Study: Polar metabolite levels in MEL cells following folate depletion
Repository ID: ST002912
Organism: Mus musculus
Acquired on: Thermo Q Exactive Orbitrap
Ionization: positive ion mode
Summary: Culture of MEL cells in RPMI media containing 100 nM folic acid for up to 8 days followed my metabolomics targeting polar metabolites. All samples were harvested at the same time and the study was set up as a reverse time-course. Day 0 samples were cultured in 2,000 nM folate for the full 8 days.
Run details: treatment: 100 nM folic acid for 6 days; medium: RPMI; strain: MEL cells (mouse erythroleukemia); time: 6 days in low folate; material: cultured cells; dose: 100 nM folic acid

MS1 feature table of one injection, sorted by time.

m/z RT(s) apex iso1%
231.170 132 3.8e5 -
275.142 132 3.3e5 -
202.086 132 2.9e5 -
446.259 132 2.6e5 -
472.275 132 2.5e5 30
490.259 132 2.4e5 -
229.154 132 1.9e5 -
265.081 132 1.8e5 -
230.140 132 1.8e5 -
260.185 132 1.8e5 -
245.222 132 1.7e5 -
174.149 132 1.6e5 -
798.598 132 1.6e5 -
488.242 132 1.5e5 -
303.227 132 1.5e5 -
316.186 132 1.3e5 -
296.170 132 1.1e5 -
749.529 132 1.1e5 -
348.238 132 1.1e5 -
419.229 132 1.0e5 -
334.222 132 9.9e4 -
328.223 132 9.5e4 -
476.242 132 9.3e4 -
308.206 132 8.1e4 -
346.258 132 8.0e4 -
306.181 132 7.9e4 -
368.425 132 7.6e4 -
326.196 132 7.5e4 -
474.227 132 7.4e4 -
275.106 132 7.2e4 -
464.285 132 7.2e4 -
274.165 133 1.2e5 -
340.259 133 5.4e4 -
196.097 134 6.9e5 -
299.161 134 2.9e5 -
361.244 134 1.7e5 -
279.076 134 1.2e5 -
743.577 134 1.2e5 -
262.165 134 1.2e5 -
228.123 134 1.1e5 -
173.128 134 1.1e5 -
311.185 134 7.7e4 -
260.149 134 7.4e4 -
462.190 134 9.5e4 -
128.107 135 4.3e5 -
369.351 135 1.8e5 -
743.540 135 1.7e5 -
664.460 135 1.5e5 -
78.504 135 1.5e5 -
186.112 135 1.4e5 -
722.595 135 1.2e5 -
87.176 135 1.1e5 -
838.557 135 1.0e5 -
450.227 135 1.0e5 -
778.572 135 9.7e4 -
290.207 135 9.1e4 -
412.209 135 7.3e4 -
256.154 135 6.2e4 -
331.001 135 6.1e4 -
815.691 137 2.3e5 -
798.538 137 1.5e5 -
727.545 137 1.3e5 -
764.596 137 1.2e5 -
247.166 137 1.1e5 -
139.050 137 9.1e4 -
705.581 137 9.0e4 -
388.393 137 6.4e4 -
434.195 137 5.6e4 -
389.239 137 5.2e4 -
194.085 138 3.5e5 -
250.051 138 1.4e5 -
840.645 138 1.1e5 -
246.206 138 1.0e5 -
528.258 138 6.6e4 -
272.149 138 6.5e4 -
254.175 138 5.4e4 -
177.112 140 2.1e5 -
184.073 141 9.6e4 -
170.118 141 6.9e4 -
279.137 141 5.5e4 -
252.144 143 1.6e5 -
125.107 143 1.1e5 -
290.268 143 7.6e4 -
689.558 143 7.3e4 -
200.128 143 6.1e4 -
258.170 143 5.8e4 -
370.354 143 5.6e4 -
227.175 144 2.4e5 -
163.133 144 8.4e4 -
675.542 144 7.7e4 -
905.593 144 7.3e4 -
228.232 144 7.0e4 -
292.175 144 5.4e4 -
354.227 144 5.2e4 -
384.310 144 5.1e4 -
183.092 145 1.2e5 -
167.081 145 1.0e5 -
318.300 145 7.7e4 -
172.072 147 9.1e4 -
97.991 147 8.6e4 -
743.577 147 6.9e4 -
112.076 147 6.0e4 -
182.092 148 1.2e5 -
173.128 148 1.0e5 -
210.160 148 6.8e4 -
190.065 148 6.3e4 -
761.621 148 5.8e4 -
308.091 148 5.5e4 -
160.076 150 3.1e5 -
172.097 150 2.5e5 -
301.118 150 1.8e5 24
228.159 150 7.4e4 -
257.152 150 7.2e4 -
288.112 150 6.2e4 -
180.102 150 5.4e4 -
663.453 151 1.6e5 -
620.436 151 1.2e5 -
798.598 151 7.4e4 -
856.581 151 6.2e4 -
286.117 152 1.7e5 -
181.026 153 7.7e5 -
198.053 153 3.4e5 -
428.275 153 2.2e5 -
254.115 153 8.1e4 -
334.295 153 6.9e4 -
216.196 153 6.5e4 -
334.338 154 1.5e5 -
199.087 154 1.2e5 -
158.118 154 1.2e5 -
728.556 154 9.6e4 -
257.153 154 9.4e4 -
130.050 154 7.8e4 -
112.076 154 7.1e4 -
199.049 154 6.5e4 -
296.045 154 5.7e4 -
675.542 154 5.6e4 -
138.091 156 1.2e5 -
346.310 156 1.1e5 15
254.160 156 9.3e4 -
149.013 157 7.2e4 -
169.076 159 2.7e5 -
246.134 159 6.7e4 -
218.084 159 6.2e4 -
133.086 160 1.4e5 -
173.078 160 1.3e5 -
174.112 160 6.7e4 -
269.179 160 5.8e4 -
260.185 160 5.4e4 -
89.060 162 2.4e5 -
204.069 162 2.3e5 -
312.326 162 1.5e5 -
300.092 162 1.2e5 -
265.118 162 7.7e4 -
258.170 162 6.5e4 -
689.558 162 5.7e4 -
384.362 162 5.2e4 -
152.100 163 4.9e5 -
251.123 163 4.0e5 -
186.058 163 2.7e5 -
339.264 163 2.7e5 21
372.238 163 2.1e5 -
197.158 163 1.2e5 -
272.294 163 1.0e5 -
204.087 163 7.9e4 -
292.175 163 6.9e4 -
274.132 163 6.5e4 -
162.058 164 2.9e5 -
170.045 164 2.2e5 -
100.076 164 2.0e5 -
188.055 164 1.8e5 -
145.097 164 9.4e4 -
794.566 164 8.6e4 -
214.253 164 8.0e4 -
355.116 164 7.8e4 -
257.153 164 7.4e4 -
155.107 164 7.4e4 -
184.133 164 7.2e4 -
254.175 164 6.7e4 -
183.169 164 6.2e4 -
314.268 164 5.9e4 -
800.671 164 5.8e4 -
798.598 164 5.3e4 -
304.299 166 6.8e5 -
74.060 166 2.9e5 -
176.139 166 1.6e5 -
70.065 166 1.2e5 -
206.139 166 1.0e5 -
830.567 166 9.3e4 -
173.128 166 8.4e4 -
112.076 166 7.4e4 -
311.269 166 6.9e4 -
791.540 166 6.7e4 -
100.112 166 6.5e4 -
238.180 166 6.3e4 -
334.310 166 6.3e4 -
727.545 166 5.5e4 -
373.241 166 5.4e4 -
270.315 166 5.2e4 -
309.087 166 1.5e5 -
284.331 166 7.8e4 -
